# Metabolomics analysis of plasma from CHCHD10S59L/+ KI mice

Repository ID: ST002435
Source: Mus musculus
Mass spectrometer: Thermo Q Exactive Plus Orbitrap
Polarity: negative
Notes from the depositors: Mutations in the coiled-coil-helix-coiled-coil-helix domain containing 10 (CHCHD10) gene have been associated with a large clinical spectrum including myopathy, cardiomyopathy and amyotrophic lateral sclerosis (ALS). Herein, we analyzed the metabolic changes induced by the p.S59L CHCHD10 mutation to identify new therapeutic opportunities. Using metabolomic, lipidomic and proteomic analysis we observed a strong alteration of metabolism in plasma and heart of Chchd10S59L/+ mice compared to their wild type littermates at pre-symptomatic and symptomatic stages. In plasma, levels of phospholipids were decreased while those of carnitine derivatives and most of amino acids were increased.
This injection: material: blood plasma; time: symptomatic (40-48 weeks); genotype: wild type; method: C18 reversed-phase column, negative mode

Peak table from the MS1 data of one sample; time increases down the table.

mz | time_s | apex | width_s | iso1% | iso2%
291.197 | 738 | 4.3e5 | 4 | 18 | -
229.181 | 738 | 4.2e5 | 3 | 15 | -
385.224 | 738 | 5.7e5 | 4 | 22 | -
357.229 | 740 | 7.0e5 | 3 | 24 | -
379.211 | 740 | 2.4e5 | 3 | - | -
393.227 | 740 | 2.3e5 | 4 | 21 | -
279.197 | 740 | 2.0e5 | 3 | - | -
371.244 | 740 | 8.9e5 | 4 | 22 | -
295.228 | 740 | 4.9e5 | 3 | 17 | -
365.141 | 740 | 2.2e5 | 35 | - | -
336.227 | 740 | 1.7e5 | 6 | - | -
249.032 | 740 | 1.6e5 | 10 | - | -
301.239 | 740 | 5.1e5 | 3 | 21 | -
215.165 | 741 | 1.9e5 | 13 | - | -
117.918 | 741 | 9.2e5 | 4 | - | -
194.924 | 741 | 2.1e5 | 110 | - | -
115.907 | 741 | 2.0e5 | 2 | - | -
513.273 | 742 | 6.1e5 | 6 | - | -
383.242 | 742 | 5.5e5 | 3 | 18 | -
340.250 | 742 | 4.2e5 | 5 | 24 | -
114.989 | 742 | 1.9e5 | 36 | - | -
90.932 | 742 | 3.6e5 | 142 | - | -
503.339 | 742 | 2.2e5 | 3 | 35 | -
451.230 | 742 | 1.8e5 | 3 | 32 | -
117.918 | 742 | 9.4e5 | 2 | - | -
457.333 | 742 | 5.7e5 | 3 | 31 | -
393.250 | 742 | 5.1e5 | 3 | 18 | -
255.197 | 742 | 3.5e5 | 4 | 18 | -
580.257 | 742 | 3.1e5 | 5 | 35 | -
525.320 | 742 | 2.7e5 | 2 | 36 | -
176.960 | 742 | 1.9e5 | 111 | - | -
342.265 | 743 | 1.0e6 | 3 | 20 | -
269.155 | 743 | 2.9e5 | 2 | - | -
313.182 | 744 | 6.3e5 | 3 | 21 | -
344.281 | 744 | 4.6e5 | 4 | 23 | -
381.169 | 744 | 3.5e5 | 3 | 23 | -
337.239 | 744 | 3.3e5 | 4 | - | -
337.200 | 744 | 2.6e5 | 5 | - | -
307.190 | 744 | 9.9e5 | 3 | 17 | -
377.271 | 744 | 7.6e5 | 3 | 28 | -
